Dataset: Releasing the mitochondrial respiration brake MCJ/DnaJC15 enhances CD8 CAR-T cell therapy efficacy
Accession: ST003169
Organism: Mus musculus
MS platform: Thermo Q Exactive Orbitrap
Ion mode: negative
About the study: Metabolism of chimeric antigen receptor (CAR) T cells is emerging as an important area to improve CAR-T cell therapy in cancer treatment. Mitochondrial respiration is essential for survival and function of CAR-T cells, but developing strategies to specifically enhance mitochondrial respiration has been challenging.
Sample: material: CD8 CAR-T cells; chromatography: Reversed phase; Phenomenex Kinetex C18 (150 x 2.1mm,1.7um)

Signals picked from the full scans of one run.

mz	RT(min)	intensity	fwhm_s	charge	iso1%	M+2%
80.917	4.43	3.0e5	7	-	-	-
118.927	4.45	6.2e4	3	-	-	-
127.001	4.46	5.6e5	4	-	-	-
159.894	4.46	3.4e5	15	-	-	-
161.894	4.49	2.0e5	30	-	-	-
80.917	4.49	3.0e5	2	-	-	-
162.893	4.50	4.9e5	2	-	-	-
160.893	4.51	3.4e5	4	-	-	-
121.030	4.51	1.2e5	5	-	-	-
162.893	4.52	4.9e5	4	-	-	-
160.893	4.55	3.4e5	2	-	-	-
120.032	4.55	1.2e5	3	-	-	-
94.981	4.56	1.7e5	9	-	-	-
83.025	4.58	6.0e5	27	-	-	-
162.893	4.58	4.8e5	1	-	-	-
117.929	4.59	2.0e5	4	-	-	-
162.893	4.59	4.8e5	2	-	-	-
160.893	4.60	3.4e5	6	-	-	-
121.030	4.60	1.1e5	7	-	-	-
161.894	4.60	1.9e5	9	-	-	-
80.917	4.64	3.0e5	3	-	-	-
159.894	4.68	3.1e5	8	-	-	-
121.030	4.68	1.1e5	1	-	-	-
126.965	4.69	4.2e5	2	-	-	-
120.032	4.69	1.4e5	6	-	-	-
162.893	4.69	4.6e5	3	-	-	-
74.025	4.69	1.5e5	41	-	-	-
165.019	4.70	2.8e5	5	-	-	-
126.965	4.72	4.2e5	4	-	-	-
160.893	4.72	3.0e5	4	-	-	-
80.917	4.72	2.9e5	3	-	-	-
94.981	4.72	1.6e5	6	-	-	-
159.894	4.73	2.8e5	2	-	-	-
127.001	4.74	5.1e5	2	-	-	-
162.893	4.76	4.3e5	1	-	-	-
121.030	4.77	1.1e5	4	-	-	-
162.893	4.78	4.2e5	1	-	-	-
159.894	4.78	2.8e5	3	-	-	-
120.032	4.78	1.3e5	9	-	-	-
162.893	4.81	4.1e5	1	-	-	-
160.893	4.81	3.1e5	11	-	-	-
78.919	4.82	2.7e5	3	-	-	-
75.009	4.82	2.0e5	28	-	-	-
74.025	4.82	1.5e5	2	-	-	-
161.046	4.82	1.4e5	20	-	-	-
103.004	4.82	1.1e5	26	-	-	-
94.981	4.82	1.4e5	7	-	-	-
159.894	4.83	2.7e5	3	-	-	-
162.893	4.83	4.2e5	2	-	-	-
80.917	4.84	2.8e5	3	-	-	-
162.893	4.86	4.1e5	4	-	-	-
74.025	4.86	1.6e5	6	-	-	-
159.894	4.86	2.6e5	3	-	-	-
121.030	4.86	1.1e5	4	-	-	-
78.919	4.88	2.8e5	8	-	-	-
103.004	4.90	1.2e5	7	-	-	-
80.917	4.91	2.9e5	4	-	-	-
126.965	4.91	4.1e5	4	-	-	-
162.893	4.92	3.8e5	3	-	-	-
126.965	4.95	4.2e5	1	-	-	-
75.009	4.95	2.0e5	2	-	-	-
159.894	4.95	2.4e5	1	-	-	-
94.981	4.95	1.4e5	5	-	-	-
126.965	4.96	4.0e5	2	-	-	-
78.919	4.97	2.7e5	2	-	-	-
162.893	4.98	3.8e5	3	-	-	-
